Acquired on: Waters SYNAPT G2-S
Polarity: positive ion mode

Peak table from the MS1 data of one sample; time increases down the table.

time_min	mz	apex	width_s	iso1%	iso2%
10.50	105.946	1.9e2	2	-	-
10.50	149.054	1.8e2	10	-	-
10.50	245.877	1.8e2	12	-	-
10.51	161.127	2.6e2	7	-	-
10.51	213.105	2.5e2	7	-	-
10.51	233.076	2.5e2	4	-	-
10.51	158.090	1.3e2	14	-	-
10.52	263.160	3.8e2	14	-	-
10.52	537.220	2.9e2	7	-	-
10.52	91.046	2.7e2	10	-	-
10.52	100.503	2.3e2	20	-	-
10.52	271.150	2.3e2	14	-	-
10.55	199.176	2.6e2	7	-	-
10.55	163.091	2.2e2	15	-	-
10.55	146.973	2.0e2	16	-	-
10.56	311.182	3.1e2	6	-	-
10.56	112.948	2.4e2	5	-	-
10.56	351.120	2.3e2	5	-	-
10.56	125.957	2.1e2	7	-	-
10.56	159.111	2.0e2	15	-	-
10.56	110.064	1.9e2	9	-	-
10.56	143.974	1.7e2	12	-	-
10.58	137.035	3.9e2	7	-	-
10.58	173.071	3.6e2	7	-	-
10.58	101.993	3.6e2	3	-	-
10.58	379.222	3.2e2	3	-	-
10.58	755.236	2.0e2	7	-	-
10.58	127.972	2.0e2	33	-	-
10.58	457.282	1.9e2	8	-	-
10.58	381.254	1.9e2	5	-	-
10.58	313.235	1.4e2	8	-	-
10.58	140.954	1.1e2	6	-	-
10.59	295.197	3.2e2	5	-	-
10.59	175.142	2.9e2	4	-	-
10.59	114.963	1.9e2	26	-	-
10.59	305.172	1.7e2	18	-	-
10.59	140.984	1.6e2	10	-	-
10.59	230.243	1.3e2	7	-	-
10.60	102.946	3.5e2	8	-	-
10.60	365.079	3.0e2	5	-	-
10.60	601.388	2.4e2	5	-	-
10.60	213.884	2.3e2	47	-	-
10.60	323.148	2.0e2	13	-	-
10.60	349.202	1.9e2	10	-	-
10.60	175.105	1.8e2	12	-	-
10.60	261.144	1.8e2	16	-	-
10.60	392.162	1.4e2	3	-	-
10.60	389.249	1.0e2	3	-	-
10.61	343.073	3.9e2	3	-	-
10.61	513.330	3.6e2	4	-	-
10.61	330.234	2.9e2	5	-	-
10.61	233.072	2.5e2	16	-	-
10.61	153.106	2.5e2	9	-	-
10.61	215.885	2.4e2	14	-	-
10.61	216.122	2.2e2	11	-	-
10.61	414.143	1.9e2	13	-	-
10.61	327.249	1.8e2	7	-	-
10.61	843.428	1.8e2	6	-	-
10.61	283.223	1.6e2	7	-	-
10.61	326.215	1.5e2	7	-	-
10.62	502.251	2.7e2	4	-	-
10.62	441.302	2.5e2	5	-	-
10.62	281.102	2.3e2	10	-	-
10.62	138.966	2.2e2	14	-	-
10.62	105.062	2.2e2	21	-	-
10.62	117.062	1.9e2	9	-	-
10.62	245.114	1.8e2	7	-	-
10.62	149.090	1.3e2	9	-	-
10.63	307.246	3.8e2	5	-	-
10.63	189.158	3.8e2	10	-	-
10.63	161.090	3.4e2	19	-	-
10.63	163.106	2.7e2	4	-	-
10.63	179.137	2.3e2	29	-	-
10.63	187.120	2.2e2	6	-	-
10.63	156.884	1.9e2	12	-	-
10.63	293.169	1.7e2	10	-	-
10.64	293.209	3.8e2	21	-	-
10.64	94.958	1.8e2	12	-	-
10.64	279.154	1.8e2	15	-	-
10.64	331.209	1.3e2	8	-	-
10.66	149.126	2.4e2	11	-	-
10.66	788.502	1.6e2	6	-	-
10.66	142.960	1.1e2	8	-	-
10.69	295.194	3.5e2	10	-	-
10.69	112.959	3.2e2	7	-	-
10.69	323.184	2.6e2	8	-	-
10.69	223.164	2.0e2	12	-	-
10.69	228.192	1.9e2	9	-	-
10.69	149.052	1.7e2	6	-	-
10.69	279.195	1.4e2	10	-	-
10.69	419.180	1.3e2	8	-	-
10.71	295.188	3.8e2	9	-	-
10.71	267.154	3.2e2	4	-	-
10.71	315.178	2.8e2	9	-	-
10.71	78.992	2.1e2	22	-	-
10.71	154.984	1.2e2	10	-	-
10.72	303.119	2.6e2	10	-	-
10.72	253.175	2.4e2	7	-	-
10.72	242.280	1.9e2	7	-	-
10.72	413.137	1.9e2	8	-	-
10.72	191.936	1.8e2	12	-	-
10.72	325.180	9.6e1	6	-	-
10.73	372.311	4.2e2	5	-	-
10.73	153.122	3.7e2	4	-	-
10.73	186.180	2.0e2	7	-	-
10.73	823.346	1.6e2	9	-	-
10.73	194.110	3.4e2	5	-	-
10.73	117.952	3.0e2	17	-	-
10.73	311.152	2.1e2	6	-	-
10.73	262.112	1.4e2	9	-	-
10.73	166.090	1.3e2	8	-	-
10.73	253.156	9.0e1	8	-	-
10.77	181.103	3.9e2	9	-	-
10.77	110.064	3.3e2	5	-	-
10.77	243.882	2.8e2	19	-	-
10.77	101.956	2.3e2	4	-	-
10.77	215.886	2.2e2	8	-	-
10.77	256.296	2.0e2	4	-	-
10.77	183.074	2.0e2	8	-	-
10.77	150.096	1.6e2	6	-	-
10.77	145.948	1.6e2	6	-	-
10.78	273.162	3.2e2	10	-	-
10.78	153.121	2.8e2	19	-	-
10.78	112.948	2.2e2	8	-	-
10.78	379.224	1.6e2	6	-	-
10.78	142.982	1.4e2	11	-	-
10.79	210.189	3.7e2	10	-	-
10.79	293.173	2.7e2	10	-	-
10.79	289.177	2.2e2	3	-	-
10.79	293.210	2.1e2	6	-	-
10.80	344.314	3.0e2	2	-	-
10.80	163.069	2.5e2	13	-	-
10.80	105.026	2.4e2	5	-	-
10.80	122.957	2.3e2	24	-	-
10.80	383.260	1.9e2	7	-	-
10.80	245.877	1.8e2	13	-	-
10.80	355.213	1.7e2	6	-	-
10.80	505.194	1.5e2	10	-	-
10.80	415.126	3.7e2	6	-	-
10.80	284.294	2.6e2	16	-	-
10.80	355.208	2.6e2	3	-	-
10.80	170.090	2.1e2	8	-	-
10.80	281.098	2.0e2	11	-	-
10.80	240.091	1.9e2	3	-	-
10.80	156.035	1.5e2	10	-	-
10.81	171.143	3.6e2	23	-	-
10.81	143.974	2.3e2	20	-	-
10.81	219.134	2.3e2	5	-	-
10.81	257.134	2.1e2	22	-	-
10.81	167.136	1.4e2	5	-	-
10.81	222.123	1.2e2	8	-	-
10.82	338.343	3.4e2	30	-	-
10.82	247.077	2.8e2	6	-	-
10.82	251.162	2.4e2	8	-	-
10.82	177.159	2.0e2	7	-	-
10.82	203.101	1.7e2	5	-	-
10.82	179.059	1.6e2	10	-	-
10.82	158.090	1.6e2	3	-	-
10.82	91.022	1.4e2	4	-	-
10.83	285.096	3.9e2	6	-	-
10.83	173.148	2.5e2	5	-	-
10.83	451.160	2.3e2	10	-	-
10.83	88.996	2.3e2	11	-	-
10.83	91.497	2.1e2	7	-	-
10.83	674.521	1.6e2	6	-	-
10.84	218.149	2.3e2	13	-	-
10.84	271.263	2.3e2	6	-	-
10.84	303.192	2.1e2	3	-	-
10.84	263.160	2.1e2	8	-	-
10.84	241.081	1.8e2	5	-	-
10.84	251.197	1.6e2	8	-	-
10.86	140.988	3.6e2	4	-	-
10.86	151.090	3.2e2	7	-	-
10.86	395.171	2.6e2	8	-	-
10.86	167.012	2.4e2	24	-	-
10.86	257.095	2.3e2	8	-	-
10.86	364.076	2.2e2	8	-	-
10.86	111.961	1.9e2	13	-	-
10.86	523.189	1.8e2	16	-	-
10.86	457.278	1.6e2	10	-	-
10.86	429.244	1.6e2	18	-	-
10.86	267.155	1.5e2	5	-	-
10.86	225.909	1.3e2	9	-	-
10.86	202.101	1.2e2	9	-	-
10.87	345.203	3.3e2	5	-	-
10.87	89.052	2.2e2	4	-	-
10.87	281.101	1.9e2	10	-	-
10.87	193.095	1.5e2	7	-	-
10.89	263.219	4.3e2	5	-	-
10.89	265.176	2.9e2	18	-	-
10.89	441.302	2.8e2	15	-	-
10.89	177.122	2.5e2	10	-	-
10.89	282.277	2.1e2	10	-	-
10.89	93.062	2.0e2	4	-	-
10.89	415.134	1.7e2	8	-	-
10.90	121.094	4.1e2	18	-	-
10.90	294.210	3.6e2	12	-	-
10.90	288.254	3.2e2	4	-	-
10.90	107.078	2.4e2	30	-	-
10.90	105.062	2.4e2	7	-	-
10.90	240.088	2.0e2	7	-	-
10.90	173.127	2.0e2	22	-	-
10.90	97.057	1.9e2	5	-	-
10.90	151.105	1.9e2	6	-	-
10.90	255.153	1.8e2	7	-	-
10.90	227.198	1.7e2	8	-	-
10.90	231.134	1.3e2	22	-	-
10.92	163.033	3.8e2	7	-	-
10.92	149.126	3.2e2	10	-	-
10.92	345.209	1.4e2	7	-	-
10.94	237.143	3.2e2	15	-	-
10.94	250.175	2.9e2	8	-	-
10.94	309.148	2.7e2	14	-	-
10.94	311.220	2.5e2	14	-	-
10.94	195.170	2.3e2	8	-	-
10.94	411.144	2.1e2	13	-	-
10.94	192.139	1.9e2	12	-	-
10.94	413.296	1.3e2	12	-	-
10.95	253.213	4.3e2	9	-	-
10.95	284.237	3.2e2	12	-	-
10.95	460.200	2.8e2	18	-	-
10.95	277.214	2.3e2	11	-	-
10.95	187.142	2.2e2	12	-	-
10.95	195.097	2.1e2	13	-	-
10.95	109.962	1.7e2	23	-	-
10.95	138.964	1.5e2	25	-	-
10.95	92.959	1.3e2	25	-	-
10.95	397.274	1.2e2	9	-	-
10.99	507.223	3.3e2	14	-	-
10.99	125.957	2.8e2	9	-	-
10.99	91.047	2.5e2	23	-	-
10.99	207.170	2.5e2	20	-	-
10.99	193.154	2.0e2	10	-	-
10.99	175.143	1.9e2	12	-	-
10.99	77.031	1.1e2	10	-	-
11.00	453.216	3.3e2	16	-	-
11.00	78.992	2.5e2	18	-	-
11.00	261.103	2.1e2	10	-	-
11.00	329.208	1.7e2	9	-	-
11.02	381.265	3.8e2	10	-	-
11.02	100.503	3.3e2	16	-	-
11.02	827.322	2.9e2	8	-	-
11.02	291.195	2.7e2	16	-	-
11.02	172.128	2.3e2	23	-	-
11.02	358.170	2.2e2	12	-	-
11.02	399.153	1.8e2	18	-	-
11.02	191.101	1.8e2	18	-	-
11.02	265.214	1.1e2	7	-	-
11.05	365.198	4.0e2	6	-	-
11.05	379.221	3.3e2	15	-	-
11.05	381.178	2.8e2	22	-	-
11.05	194.112	2.5e2	21	-	-
11.05	137.958	2.5e2	13	-	-
11.05	126.964	1.9e2	15	-	-
11.07	350.258	2.7e2	18	-	-
11.07	279.230	2.2e2	8	-	-
11.07	203.100	2.0e2	13	-	-
11.07	245.149	2.0e2	15	-	-
11.07	209.093	1.2e2	22	-	-
11.08	645.204	3.2e2	8	-	-
11.08	323.160	3.1e2	22	-	-
11.08	95.078	3.1e2	15	-	-
11.08	629.226	2.6e2	4	-	-
11.08	233.075	2.5e2	14	-	-
11.08	174.123	2.5e2	9	-	-
11.08	214.247	1.9e2	16	-	-
11.08	250.857	1.8e2	11	-	-
11.08	221.148	1.4e2	10	-	-
11.10	156.036	3.1e2	8	-	-
11.10	119.079	3.0e2	24	-	-
11.10	126.953	2.9e2	6	-	-
11.10	339.160	2.4e2	39	-	-
11.10	199.144	2.1e2	27	-	-
11.10	145.948	1.6e2	10	-	-
11.10	381.170	1.1e2	11	-	-
11.11	143.952	3.7e2	15	-	-
11.11	236.165	3.4e2	26	-	-
11.11	429.245	1.9e2	17	-	-
11.11	185.148	1.8e2	9	-	-
11.11	189.157	1.8e2	9	-	-
11.13	783.345	4.2e2	9	-	-
11.13	113.052	3.7e2	14	-	-
11.13	157.077	2.6e2	18	-	-
11.13	365.290	2.5e2	5	-	-
11.13	199.164	1.8e2	16	-	-
11.13	263.196	1.8e2	15	-	-
11.13	199.178	1.6e2	12	-	-
11.13	125.963	1.5e2	8	-	-
11.15	825.364	3.1e2	11	-	-
11.15	375.218	2.7e2	8	-	-
11.15	267.194	1.8e2	12	-	-
11.15	181.100	1.7e2	12	-	-
11.15	149.089	1.7e2	11	-	-
11.15	355.217	1.6e2	11	-	-
11.15	311.220	1.5e2	8	-	-
11.15	752.615	1.4e2	20	-	-
11.20	175.142	2.5e2	11	-	-
11.20	187.107	2.4e2	8	-	-
11.20	133.079	1.7e2	20	-	-
11.20	261.180	1.4e2	10	-	-
11.20	125.089	1.4e2	11	-	-
11.20	237.073	1.3e2	17	-	-
11.20	673.233	9.1e1	8	-	-
11.23	175.128	4.3e2	7	-	-
11.23	281.099	3.3e2	17	-	-
11.23	179.060	2.4e2	15	-	-
11.23	219.133	2.3e2	10	-	-
11.23	103.067	2.1e2	17	-	-
11.23	138.095	1.7e2	13	-	-
11.25	158.090	2.4e2	19	-	-
11.25	215.884	1.9e2	31	-	-
11.25	125.980	1.8e2	8	-	-
11.25	284.234	1.6e2	10	-	-
11.25	191.099	1.6e2	12	-	-
11.25	265.213	1.5e2	9	-	-
11.25	213.887	1.5e2	13	-	-
11.25	275.157	1.1e2	5	-	-
11.27	263.234	2.8e2	12	-	-
11.27	117.063	2.3e2	13	-	-
11.27	251.089	1.8e2	25	-	-
11.27	114.095	1.8e2	11	-	-
11.27	457.276	1.8e2	16	-	-
11.27	148.080	1.7e2	14	-	-
11.30	350.253	2.0e2	8	-	-
11.30	239.196	1.5e2	16	-	-
11.32	91.046	3.5e2	7	-	-
11.32	105.062	3.0e2	13	-	-
11.32	669.285	3.0e2	8	-	-
11.32	265.249	2.4e2	28	-	-
11.32	101.957	1.9e2	20	-	-
11.33	163.032	4.0e2	8	-	-
11.33	211.106	3.4e2	9	-	-
11.33	1053.438	2.7e2	6	-	-
11.35	398.168	3.6e2	6	-	-
11.35	1054.445	2.9e2	8	-	-
11.35	135.073	2.7e2	18	-	-
11.35	218.150	2.6e2	19	-	-
11.35	674.486	2.1e2	5	-	-
11.35	385.258	2.0e2	7	-	-
11.35	170.089	1.8e2	26	-	-
11.35	127.972	1.6e2	19	-	-
11.36	251.197	3.7e2	13	-	-
11.36	295.225	3.5e2	12	-	-
11.36	261.106	3.4e2	21	-	-
11.36	197.124	2.5e2	23	-	-
11.36	123.110	2.4e2	12	-	-
11.36	307.132	1.8e2	6	-	-
11.36	337.182	1.1e2	6	-	-
11.38	177.121	2.9e2	10	-	-
11.38	299.111	2.4e2	11	-	-
11.38	175.144	2.2e2	7	-	-
11.38	752.613	1.7e2	12	-	-
11.38	257.150	1.7e2	7	-	-
11.38	177.158	1.5e2	7	-	-
11.41	78.991	2.2e2	5	-	-
11.41	125.076	1.8e2	7	-	-
11.42	542.401	3.7e2	4	-	-
11.42	125.100	3.3e2	6	-	-
11.42	358.178	3.0e2	5	-	-
11.42	179.028	2.8e2	31	-	-
11.42	441.303	2.8e2	12	-	-
11.42	134.063	2.6e2	11	-	-
11.42	181.153	2.3e2	9	-	-
11.42	97.068	2.2e2	13	-	-
11.42	297.216	1.9e2	3	-	-
11.42	203.174	1.9e2	13	-	-
11.42	356.300	1.8e2	9	-	-
11.42	137.001	1.8e2	17	-	-
11.42	89.499	1.5e2	7	-	-
11.42	162.097	1.4e2	8	-	-
11.42	309.203	1.3e2	14	-	-
11.42	114.083	1.1e2	8	-	-
11.43	213.883	3.0e2	17	-	-
11.43	237.218	2.6e2	11	-	-
11.43	378.095	2.5e2	4	-	-
11.43	547.265	1.9e2	6	-	-
11.43	658.491	1.9e2	7	-	-
11.43	457.281	1.8e2	8	-	-
11.43	509.251	1.5e2	9	-	-
11.43	248.861	1.4e2	9	-	-
11.44	504.290	3.5e2	6	-	-
11.44	339.157	2.8e2	13	-	-
11.44	219.207	2.7e2	9	-	-
11.44	291.192	2.1e2	18	-	-
11.44	199.145	2.0e2	9	-	-
11.44	435.241	1.8e2	5	-	-
11.44	339.178	1.4e2	9	-	-
11.45	183.109	3.2e2	14	-	-
11.45	289.215	1.6e2	5	-	-
11.45	269.152	1.1e2	10	-	-
11.47	476.177	2.2e2	17	-	-
11.47	195.113	2.1e2	15	-	-
11.47	748.468	1.9e2	8	-	-
11.47	145.948	1.8e2	13	-	-
11.47	321.240	1.6e2	7	-	-
11.47	152.055	1.5e2	5	-	-
11.47	489.224	1.3e2	12	-	-
11.49	427.287	4.2e2	8	-	-
11.49	358.173	3.8e2	5	-	-
11.49	218.150	3.3e2	5	-	-
